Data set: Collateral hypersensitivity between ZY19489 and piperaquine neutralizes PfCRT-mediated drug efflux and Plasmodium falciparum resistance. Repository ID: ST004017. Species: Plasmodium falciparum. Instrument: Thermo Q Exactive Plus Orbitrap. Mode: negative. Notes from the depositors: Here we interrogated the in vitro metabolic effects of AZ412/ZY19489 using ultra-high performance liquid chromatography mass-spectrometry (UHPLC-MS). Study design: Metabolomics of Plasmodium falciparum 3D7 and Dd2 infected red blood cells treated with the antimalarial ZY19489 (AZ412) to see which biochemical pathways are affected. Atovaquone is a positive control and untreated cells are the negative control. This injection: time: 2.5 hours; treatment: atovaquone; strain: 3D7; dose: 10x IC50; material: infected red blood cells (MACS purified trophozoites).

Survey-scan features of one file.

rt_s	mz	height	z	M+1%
1251	428.351	8.4e4	-	-
1251	305.196	6.3e4	-	-
1251	375.261	6.2e4	-	-
1252	476.322	4.9e5	-	-
1252	354.267	4.8e5	1	19
1252	258.208	4.1e5	1	16
1252	421.382	2.9e5	1	27
1252	432.315	2.5e5	-	-
1252	379.298	1.4e5	-	-
1252	334.288	1.3e5	-	-
1252	470.362	1.0e5	-	-
1252	251.250	9.2e4	-	-
1252	364.234	9.0e4	-	-
1252	415.275	7.8e4	-	-
1252	285.256	6.1e4	-	-
1252	518.254	5.5e4	-	-
1252	407.270	5.4e5	1	19
1252	439.320	5.0e5	1	25
1252	483.346	5.0e5	1	26
1252	413.377	4.1e5	1	27
1252	430.331	2.1e5	-	-
1252	459.302	1.5e5	-	-
1252	447.310	1.4e5	-	-
1252	467.281	1.3e5	-	-
1252	475.356	6.5e4	-	-
1252	505.310	6.3e4	-	-
1252	290.225	6.1e4	-	-
1252	464.351	5.6e4	-	-
1253	485.281	2.8e5	1	39
1253	464.304	2.5e5	1	25
1253	440.259	1.5e5	1	33
1253	390.340	9.3e4	-	-
1253	446.318	6.4e4	-	-
1253	418.276	6.4e4	-	-
1253	535.378	5.7e4	-	-
1254	455.351	3.0e5	1	27
1254	473.398	1.6e5	1	25
1254	382.298	1.5e5	-	-
1254	283.229	1.2e5	-	-
1254	267.234	1.2e5	-	-
1254	479.351	7.9e4	-	-
1254	452.304	7.7e4	-	-
1254	363.244	6.5e4	-	-
1254	419.272	6.5e4	-	-
1254	428.259	6.3e4	-	-
1254	568.508	5.9e4	-	-
1254	356.238	5.5e4	-	-
1254	474.349	5.5e4	-	-
1254	596.576	5.0e5	1	39
1254	475.264	2.6e5	1	28
1254	269.213	2.6e5	-	-
1254	403.298	2.1e5	1	25
1254	554.529	1.6e5	1	35
1254	542.456	1.3e5	-	-
1254	319.229	9.0e4	-	-
1254	521.362	6.6e4	-	-
1254	498.393	6.5e4	-	-
1254	448.308	5.5e4	-	-
1255	392.246	2.1e5	-	-
1255	457.286	1.2e5	-	-
1255	658.594	1.1e5	-	-
1255	435.325	8.5e4	-	-
1255	255.198	8.1e4	-	-
1255	481.330	2.6e5	1	28
1255	335.212	6.0e4	-	-
1256	389.253	3.2e5	1	17
1256	469.403	1.2e5	-	-
1256	397.228	1.0e5	-	-
1256	360.220	9.7e4	-	-
1256	444.346	9.4e4	-	-
1256	391.335	5.7e4	-	-
1257	407.330	3.8e5	1	25
1257	512.445	3.6e5	-	-
1257	346.242	3.1e5	-	-
1257	445.310	2.0e5	1	23
1257	456.346	9.9e4	-	-
1257	276.198	9.1e4	-	-
1257	312.256	7.7e4	-	-
1257	366.228	7.3e4	-	-
1257	416.304	7.1e4	-	-
1257	373.309	6.5e4	-	-
1257	380.213	6.4e4	-	-
1257	367.298	5.2e5	1	22
1257	404.271	3.6e5	1	20
1257	414.299	2.3e5	1	20
1257	469.330	2.3e5	1	29
1257	443.307	2.0e5	-	-
1257	510.429	1.0e5	-	-
1257	536.409	9.5e4	-	-
1257	474.264	8.1e4	-	-
1257	402.267	7.1e4	-	-
1257	610.592	6.8e4	-	-
1257	441.291	6.7e4	-	-
1257	653.525	5.5e4	-	-
1258	454.356	2.1e5	1	28
1258	465.408	6.4e4	-	-
1259	517.441	4.1e5	1	28
1259	313.240	1.8e5	-	-
1259	324.256	1.7e5	-	-
1259	516.445	9.8e4	-	-
1259	272.167	9.2e4	-	-
1259	438.336	6.8e4	-	-
1259	336.220	5.7e4	-	-
1259	537.428	5.6e4	-	-
1260	526.461	4.1e5	1	34
1260	342.267	2.5e5	1	24
1260	376.324	2.3e5	1	26
1260	263.214	1.9e5	-	-
1260	275.167	1.6e5	-	-
1260	458.318	1.3e5	-	-
1260	528.477	1.0e5	-	-
1260	561.448	7.9e4	-	-
1260	441.255	6.9e4	-	-
1260	652.541	5.5e4	-	-
1260	250.146	3.7e5	1	16
1260	482.362	2.0e5	1	29
1260	380.283	1.7e5	-	-
1260	358.281	8.4e4	-	-
1260	410.366	8.0e4	-	-
1260	467.281	6.9e4	-	-
1260	297.220	5.7e4	-	-
1261	413.340	3.7e5	1	26
1261	336.256	3.3e5	1	21
1261	405.291	1.6e5	-	-
1261	314.272	7.3e4	-	-
1261	502.417	6.1e4	-	-
1261	305.214	1.2e5	-	-
1261	551.412	8.3e4	-	-
1261	362.272	8.1e4	-	-
1261	512.409	8.0e4	-	-
1261	550.461	7.7e4	-	-
1261	864.573	7.2e4	-	-
1261	496.414	5.5e4	-	-
1262	388.269	3.5e5	1	15
1262	344.261	3.2e5	1	20
1262	379.229	2.8e5	1	14
1262	567.488	2.3e5	1	30
1262	319.217	1.8e5	-	-
1262	271.229	1.5e5	-	-
1262	377.283	1.2e5	-	-
1262	369.314	1.1e5	-	-
1262	510.418	8.3e4	-	-
1262	492.383	8.0e4	-	-
1262	284.239	7.7e4	-	-
1262	637.530	6.5e4	-	-
1262	365.244	2.4e5	1	21
1262	613.519	1.9e5	1	36
1262	418.371	1.2e5	-	-
1262	333.209	1.2e5	-	-
1262	511.450	6.7e4	-	-
1262	364.288	6.6e4	-	-
1262	410.257	6.4e4	-	-
1262	321.214	6.2e4	-	-
1262	442.367	5.5e4	-	-
1263	296.224	5.7e5	1	20
1263	431.343	2.9e5	1	25
1263	863.569	1.4e5	-	-
1263	323.191	1.4e5	-	-
1263	679.614	1.3e5	1	44
1263	513.449	1.2e5	-	-
1263	264.035	9.9e4	-	-
1263	578.493	8.7e4	-	-
1263	510.393	7.7e4	-	-
1263	295.229	7.5e4	-	-
1263	375.277	7.2e4	-	-
1264	429.372	2.3e5	1	25
1264	257.213	1.0e5	-	-
1264	417.291	8.8e4	-	-
1264	429.291	7.4e4	-	-
1264	403.335	6.4e4	-	-
1264	420.302	6.3e4	-	-
1264	624.535	5.9e4	-	-
1264	269.213	3.1e5	1	17
1264	376.264	2.4e5	1	21
1264	459.338	1.6e5	1	28
1264	262.182	1.5e5	-	-
1264	501.667	9.9e4	-	-
1264	330.222	7.3e4	-	-
1264	385.229	5.8e4	-	-
1265	299.235	3.4e5	1	16
1265	365.248	1.0e5	-	-
1265	517.367	5.8e4	-	-
1265	393.255	5.7e4	-	-
1265	447.338	2.4e5	1	29
1265	499.377	2.1e5	1	30
1265	475.333	1.2e5	1	27
1265	391.335	6.6e4	-	-
1265	459.233	6.6e4	-	-
1265	525.393	6.5e4	-	-
1265	704.143	5.9e4	-	-
1266	471.382	4.5e5	1	28
1266	326.272	1.5e5	-	-
1266	411.361	7.4e4	-	-
1267	290.214	9.9e4	-	-
1267	297.256	9.0e4	-	-
1267	416.304	7.8e4	-	-
1267	440.259	7.5e4	-	-
1267	389.284	6.2e4	-	-
1267	412.292	6.5e4	-	-
1267	276.198	6.3e4	-	-
